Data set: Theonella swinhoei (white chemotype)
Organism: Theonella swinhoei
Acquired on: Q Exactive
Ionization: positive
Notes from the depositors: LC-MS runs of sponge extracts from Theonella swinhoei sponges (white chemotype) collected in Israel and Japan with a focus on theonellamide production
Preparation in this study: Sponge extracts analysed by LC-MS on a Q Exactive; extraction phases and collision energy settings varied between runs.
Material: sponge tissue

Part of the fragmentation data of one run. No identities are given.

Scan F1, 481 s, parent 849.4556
849.4568 (100) | 831.4435 (69) | 817.4257 (36) | 832.4483 (35) | 434.2416 (19) | 818.4324 (17) | 548.2844 (15) | 70.0660 (14) | 243.1713 (13) | 127.0977 (12) | 530.2714 (8) | 420.2258 (6) | 229.1558 (6) | 816.4394 (5) | 224.1029 (4) | 812.4174 (4) | 293.1239 (4) | 729.3643 (4)

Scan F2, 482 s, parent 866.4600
847.4398 (100) | 848.4471 (92) | 850.3921 (87) | 850.8930 (83) | 849.4105 (65) | 857.8998 (63) | 857.4000 (60) | 834.3912 (54) | 833.4301 (53) | 851.3942 (45) | 841.8864 (44) | 858.4010 (44) | 841.3859 (43) | 834.8809 (35) | 737.3681 (30) | 842.3876 (29) | 835.3859 (28) | 848.8967 (21)

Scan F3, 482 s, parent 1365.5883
1365.5844 (100) | 1333.5511 (87) | 1334.5657 (72) | 1347.5929 (40) | 732.3433 (27) | 1348.5760 (24) | 867.4116 (9) | 818.3622 (7) | 764.3695 (6) | 243.1736 (6) | 685.1191 (6) | 642.1152 (6)

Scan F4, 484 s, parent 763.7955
732.3448 (100) | 733.3478 (13) | 269.1608 (10) | 714.3340 (9) | 715.3207 (8) | 70.0658 (7) | 697.3093 (6) | 365.1933 (4)

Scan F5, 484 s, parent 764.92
732.3453 (100) | 733.3481 (56) | 715.3256 (8) | 714.3351 (7) | 734.3500 (7)

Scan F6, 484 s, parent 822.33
754.3271 (100) | 755.3303 (47) | 803.4161 (36) | 804.4150 (25) | 805.4133 (9) | 820.4198 (7) | 736.3130 (6) | 737.3070 (5) | 613.2374 (5)

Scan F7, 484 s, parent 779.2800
746.3610 (100) | 747.3640 (62) | 748.3660 (16) | 729.3362 (12) | 269.1605 (7) | 730.3386 (6)

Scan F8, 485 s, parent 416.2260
70.0658 (100) | 394.2079 (50) | 353.1923 (42) | 402.2289 (33) | 410.2505 (20) | 256.1765 (16) | 402.7301 (16) | 297.1552 (11) | 395.2103 (10) | 284.1712 (10) | 341.1920 (9) | 373.7004 (9) | 403.2284 (8) | 354.1954 (8) | 370.2199 (7) | 416.2253 (6) | 408.2109 (6) | 71.0691 (5)

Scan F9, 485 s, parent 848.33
817.4305 (100) | 831.4453 (33) | 800.4050 (6) | 816.4363 (5) | 243.1698 (5)

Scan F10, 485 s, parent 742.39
742.3873 (100) | 710.3608 (87) | 711.3650 (39) | 693.3387 (7) | 692.3522 (6) | 675.3255 (4)

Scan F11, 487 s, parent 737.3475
120.0808 (100) | 233.1280 (85) | 136.0755 (52) | 389.1812 (48) | 261.1230 (39) | 292.1288 (22) | 262.1189 (19) | 278.1487 (12) | 234.1315 (12) | 598.7838 (12) | 598.2870 (12) | 191.1175 (12) | 212.1028 (11) | 390.1847 (11) | 661.3408 (11) | 288.1331 (10) | 358.1382 (8) | 375.1653 (8)

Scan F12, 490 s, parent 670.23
186.1056 (100) | 626.3638 (47) | 212.0063 (42) | 214.0043 (42) | 184.0901 (33) | 185.0979 (32) | 240.1004 (30) | 625.3713 (24) | 230.0961 (19) | 627.3673 (18) | 579.5445 (16) | 580.5466 (15) | 574.2109 (14) | 580.8772 (13) | 598.3654 (11) | 574.5333 (10) | 224.0840 (7) | 579.8771 (7)

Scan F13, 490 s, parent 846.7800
816.4349 (100) | 135.0439 (76) | 829.4074 (45) | 120.0809 (31) | 830.4151 (30) | 799.4081 (12) | 548.2814 (11) | 803.4293 (11) | 828.4147 (11) | 812.3904 (10) | 528.2540 (10) | 560.2491 (10) | 136.0468 (10) | 546.2647 (9) | 253.1544 (9) | 772.4004 (8) | 284.1706 (5) | 798.4088 (5)

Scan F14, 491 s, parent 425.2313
70.0658 (100) | 395.2202 (49) | 394.2078 (38) | 339.1770 (26) | 396.2339 (24) | 395.7227 (22) | 353.1923 (19) | 409.2192 (11) | 297.1543 (8) | 256.1763 (8) | 242.1613 (8) | 415.2189 (6) | 284.1707 (6) | 270.1560 (6) | 71.0692 (5) | 366.6934 (5) | 409.7200 (5) | 341.1928 (5)

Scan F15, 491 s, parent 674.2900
147.0440 (100) | 182.0809 (62) | 204.0652 (46) | 136.0755 (41) | 655.3773 (26) | 239.1022 (22) | 656.3802 (16) | 261.0862 (16) | 318.1065 (13) | 165.0548 (13) | 120.0810 (13) | 148.0473 (11) | 193.0967 (11) | 296.1230 (11) | 205.0698 (7) | 335.1345 (4)

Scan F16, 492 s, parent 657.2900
136.0756 (100) | 182.0810 (96) | 239.1019 (62) | 193.0968 (35) | 238.1179 (32) | 165.0546 (27) | 308.1597 (23) | 256.1273 (21) | 631.2824 (20) | 169.0963 (17) | 379.1968 (11) | 183.1129 (11) | 435.1983 (11) | 448.2176 (11) | 92.1062 (11) | 595.2831 (10) | 120.0809 (9) | 445.1830 (9)

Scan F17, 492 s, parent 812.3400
750.3445 (100) | 409.1498 (65) | 367.1282 (51) | 751.3499 (47) | 392.1232 (46) | 812.3419 (24) | 733.3646 (18) | 699.2142 (16) | 591.2912 (14) | 706.3522 (13) | 471.1487 (12) | 410.1522 (12) | 368.1316 (11) | 349.1183 (11) | 619.2888 (10) | 393.1267 (8) | 732.3347 (7) | 671.2219 (7)

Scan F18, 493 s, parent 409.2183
70.0658 (100) | 394.2080 (39) | 395.2199 (38) | 339.1771 (32) | 396.2354 (19) | 395.7231 (13) | 297.1551 (10) | 242.1610 (10) | 353.1923 (9) | 327.1768 (8) | 270.1556 (7) | 409.2183 (6) | 340.1793 (5) | 401.2047 (5) | 366.6928 (5) | 356.2033 (5) | 380.1914 (4)

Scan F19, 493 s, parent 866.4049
848.4513 (100) | 847.4409 (92) | 833.4497 (77) | 864.4759 (75) | 849.4093 (57) | 857.4009 (53) | 857.9011 (51) | 841.3860 (39) | 858.3998 (32) | 832.4507 (32) | 841.8878 (32) | 848.8932 (30) | 834.4491 (25) | 842.3878 (21) | 816.4332 (20) | 850.3887 (16) | 850.8941 (13) | 849.8902 (11)

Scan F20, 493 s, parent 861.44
861.4390 (100) | 831.4458 (16) | 843.4131 (9) | 851.3924 (6) | 842.3970 (6) | 844.4031 (5) | 841.8881 (5) | 560.2457 (4) | 850.8979 (4) | 851.9005 (3) | 826.3889 (3) | 830.4493 (3) | 835.3860 (3) | 842.8884 (3) | 825.3986 (3) | 559.2621 (2) | 845.4445 (2) | 828.3962 (2)

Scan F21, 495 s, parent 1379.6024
1379.6022 (100) | 1347.5773 (80) | 1348.5781 (56) | 705.3019 (8) | 243.1700 (8) | 881.4334 (7) | 832.3729 (6) | 566.2425 (5) | 1216.5444 (5)

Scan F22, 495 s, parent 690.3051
147.0439 (100) | 182.0810 (62) | 204.0652 (57) | 136.0756 (35) | 261.0865 (20) | 296.1237 (18) | 549.4876 (17) | 239.1023 (17) | 318.1079 (16) | 165.0547 (11) | 148.0474 (8) | 550.4922 (7) | 205.0682 (7) | 193.0973 (7) | 119.0494 (6) | 335.1349 (6) | 183.0848 (5) | 481.1711 (5)

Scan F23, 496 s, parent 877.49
877.4879 (100) | 845.4609 (80) | 860.4362 (53) | 846.4634 (41) | 828.4370 (6) | 841.3943 (6) | 840.4103 (4)

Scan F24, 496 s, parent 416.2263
70.0658 (100) | 394.2081 (40) | 353.1925 (39) | 402.2290 (25) | 410.2503 (18) | 402.7304 (14) | 256.1765 (14) | 297.1548 (11) | 341.1930 (10) | 354.1959 (8) | 284.1707 (8) | 395.2109 (8) | 403.2234 (7) | 370.2184 (7) | 408.2120 (7) | 373.6995 (6) | 416.2259 (5) | 171.0874 (5)

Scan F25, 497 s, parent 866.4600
866.4589 (100) | 848.4512 (68) | 847.4407 (57) | 833.4398 (53) | 857.9001 (37) | 849.4156 (36) | 857.3990 (34) | 841.3852 (27) | 848.8966 (25) | 834.4342 (25) | 841.8889 (23) | 864.4774 (22) | 858.3998 (22) | 816.4306 (13) | 842.3896 (13) | 832.4501 (12) | 864.9100 (10) | 850.3927 (10)

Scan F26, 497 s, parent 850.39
831.4453 (100) | 832.4481 (65) | 833.4305 (62) | 817.4347 (7) | 434.2393 (4)

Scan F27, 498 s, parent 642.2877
623.3290 (100) | 624.3321 (45) | 143.1177 (39) | 136.0756 (37) | 182.0811 (30) | 171.1127 (24) | 104.0532 (23) | 217.1332 (22) | 239.1017 (20) | 153.1020 (20) | 120.0808 (18) | 226.1183 (17) | 625.3390 (15) | 245.1291 (15) | 201.1053 (14) | 165.0546 (12) | 193.0975 (12) | 345.1906 (12)

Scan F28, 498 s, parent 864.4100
831.4454 (100) | 832.4490 (58) | 833.4362 (32) | 847.4425 (21) | 735.3866 (13) | 243.1696 (8) | 848.3915 (8) | 845.4581 (7) | 849.4000 (6) | 848.8955 (6) | 434.2403 (5) | 814.4231 (5) | 530.2698 (4) | 548.2841 (4)

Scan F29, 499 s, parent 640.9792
623.3295 (100) | 624.3316 (36) | 143.1178 (15) | 217.1335 (11) | 171.1126 (10) | 153.1020 (9) | 285.1551 (8) | 245.1277 (8) | 201.1050 (8) | 625.3353 (6) | 316.1653 (6) | 226.1179 (6) | 471.2014 (6) | 476.2605 (6) | 362.1815 (5) | 606.3029 (5) | 541.2705 (5) | 430.2065 (5)

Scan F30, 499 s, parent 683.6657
623.3281 (100) | 624.3336 (37) | 200.1025 (24) | 665.3317 (22) | 664.3320 (18) | 201.1060 (15) | 147.0440 (13) | 603.7553 (12) | 153.1020 (11) | 155.0817 (7) | 245.1290 (7) | 217.1339 (7) | 625.3350 (6) | 666.3323 (5) | 323.1343 (5) | 596.3146 (5) | 271.1768 (5) | 299.1720 (5)
